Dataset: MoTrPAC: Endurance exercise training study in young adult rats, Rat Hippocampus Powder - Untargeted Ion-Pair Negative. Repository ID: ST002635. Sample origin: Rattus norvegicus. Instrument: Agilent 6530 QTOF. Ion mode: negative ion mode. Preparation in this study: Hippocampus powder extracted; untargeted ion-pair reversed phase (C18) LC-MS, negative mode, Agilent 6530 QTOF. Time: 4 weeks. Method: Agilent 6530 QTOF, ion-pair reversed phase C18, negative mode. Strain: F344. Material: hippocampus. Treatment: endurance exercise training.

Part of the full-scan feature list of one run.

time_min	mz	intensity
7.88	1031.026	2.5e3
7.88	1037.043	2.3e3
7.88	1113.039	2.2e3
7.88	524.982	2.1e3
7.88	769.989	2.0e3
7.88	599.986	1.8e3
7.88	945.040	1.7e3
7.88	547.024	1.7e3
7.88	690.020	1.6e3
7.88	713.012	1.5e3
7.88	967.026	1.4e3
7.88	946.008	1.4e3
7.88	745.032	1.4e3
7.88	1012.060	1.2e3
7.88	700.154	1.2e3
7.88	448.996	1.1e3
7.88	1135.023	1.1e3
7.88	560.200	1.1e3
7.90	509.016	3.1e3
7.90	1100.046	2.8e3
7.90	767.023	2.6e3
7.90	907.092	1.8e3
7.90	486.966	1.4e3
7.90	748.007	1.4e3
7.90	1053.005	1.3e3
7.92	492.983	2.2e3
7.92	606.982	1.6e3
7.92	984.998	1.2e3
7.92	511.993	1.2e3
7.93	542.956	1.1e3
7.97	1032.032	3.0e3
7.97	1010.051	2.5e3
7.97	1054.013	1.7e3
7.98	1093.037	3.3e3
7.98	422.925	3.3e3
7.98	1082.061	2.0e3
7.98	992.037	1.1e3
7.98	955.907	1.1e3
8.00	607.028	4.7e3
8.00	717.019	3.2e3
8.00	517.003	2.5e3
8.00	697.044	2.2e3
8.00	1065.046	2.1e3
8.00	1043.059	1.9e3
8.00	541.986	1.6e3
8.00	1124.013	1.3e3
8.00	268.899	1.2e3
8.02	1178.014	1.3e3
8.03	384.006	4.8e3
8.03	532.012	3.5e3
8.03	825.994	2.6e3
8.03	1091.089	1.8e3
8.03	902.560	1.7e3
8.03	981.952	1.6e3
8.03	847.976	1.5e3
8.03	1120.050	1.3e3
8.03	410.009	1.2e3
8.03	829.995	1.2e3
8.03	775.988	1.1e3
8.03	739.125	1.1e3
8.05	697.088	1.4e3
8.08	817.056	4.6e3
8.08	1102.108	4.1e3
8.08	1139.102	3.0e3
8.08	1126.115	2.6e3
8.08	1154.111	2.2e3
8.08	461.977	1.8e3
8.08	854.050	1.8e3
8.08	469.013	1.7e3
8.08	1149.104	1.2e3
8.08	542.022	1.2e3
8.08	928.620	1.1e3
8.10	754.064	2.6e3
8.10	916.275	1.1e3
8.12	917.049	2.1e3
8.12	902.032	1.2e3
8.12	1051.948	1.1e3
8.13	699.075	2.0e3
8.17	721.053	1.4e3
8.28	505.001	1.3e3
8.32	381.009	1.4e3
8.32	480.982	1.2e3
8.33	507.974	1.2e3
8.33	356.104	1.2e3
8.35	434.071	1.6e3
8.37	422.998	1.2e3
8.40	217.003	1.2e3
8.42	658.261	1.4e3
8.42	957.967	1.1e3
8.43	587.006	1.2e3
8.45	130.945	2.0e3
8.47	516.011	4.0e3
8.47	535.018	3.0e3
8.47	507.019	2.6e3
8.47	822.059	1.5e3
8.48	606.085	4.6e3
8.48	1056.185	4.6e3
8.48	670.091	2.7e3
8.48	511.064	1.7e3
8.48	953.144	1.6e3
8.48	319.036	1.1e3
8.50	1065.170	5.2e3
8.50	1096.101	4.6e3
8.50	1059.157	4.5e3
8.50	1070.149	4.2e3
8.50	63.455	3.4e3
8.50	461.997	2.7e3
8.50	1063.669	2.6e3
8.50	1098.100	2.6e3
8.50	63.373	2.6e3
8.50	897.118	2.2e3
8.50	52.854	1.6e3
8.50	60.905	1.5e3
8.50	886.628	1.3e3
8.50	62.494	1.2e3
8.52	61.697	3.4e3
8.52	78.961	3.0e3
8.52	61.617	3.0e3
8.52	793.045	2.4e3
8.52	96.969	2.0e3
8.52	666.101	1.7e3
8.52	75.220	1.6e3
8.52	75.179	1.6e3
8.52	74.231	1.6e3
8.52	125.302	1.5e3
8.52	102.042	1.4e3
8.52	75.090	1.3e3
8.52	91.749	1.2e3
8.52	1013.165	1.2e3
8.52	126.470	1.1e3
8.53	59.908	5.0e3
8.53	60.037	4.5e3
8.53	60.117	4.5e3
8.53	61.115	4.5e3
8.53	60.010	4.3e3
8.53	124.244	4.1e3
8.53	61.167	3.6e3
8.53	59.802	3.5e3
8.53	59.854	3.4e3
8.53	80.566	3.3e3
8.53	89.836	3.0e3
8.53	79.385	2.7e3
8.53	100.808	2.6e3
8.53	61.221	2.3e3
8.53	79.151	2.2e3
8.53	100.873	2.2e3
8.53	61.010	2.2e3
8.53	443.986	2.0e3
8.53	89.793	1.9e3
8.53	60.166	1.8e3
8.53	125.798	1.8e3
8.53	89.699	1.7e3
8.53	107.481	1.6e3
8.53	62.385	1.6e3
8.53	1054.198	1.5e3
8.53	106.383	1.5e3
8.53	1077.180	1.5e3
8.53	90.862	1.5e3
8.53	125.942	1.5e3
8.53	127.433	1.4e3
8.53	61.738	1.3e3
8.53	100.616	1.3e3
8.53	61.655	1.3e3
8.53	100.935	1.2e3
8.53	106.531	1.2e3
8.53	126.792	1.1e3
8.55	587.148	4.3e3
8.55	79.209	3.4e3
8.55	89.744	2.9e3
8.55	100.742	2.9e3
8.55	80.506	2.9e3
8.55	100.678	2.4e3
8.55	80.624	2.3e3
8.55	102.237	2.2e3
8.55	60.826	2.2e3
8.55	61.856	2.1e3
8.55	89.650	2.0e3
8.55	60.747	1.9e3
8.55	60.955	1.9e3
8.55	91.793	1.8e3
8.55	102.173	1.8e3
8.55	707.137	1.8e3
8.55	61.536	1.7e3
8.55	75.265	1.7e3
8.55	80.447	1.7e3
8.55	134.048	1.6e3
8.55	107.578	1.5e3
8.55	125.728	1.3e3
8.57	61.062	3.9e3
8.57	61.776	2.8e3
8.57	62.333	2.6e3
8.57	62.226	2.6e3
8.57	80.684	2.5e3
8.57	885.624	2.4e3
8.57	62.174	2.0e3
8.57	102.303	1.9e3
8.57	91.887	1.6e3
8.57	90.719	1.6e3
8.57	63.134	1.4e3
8.57	795.061	1.3e3
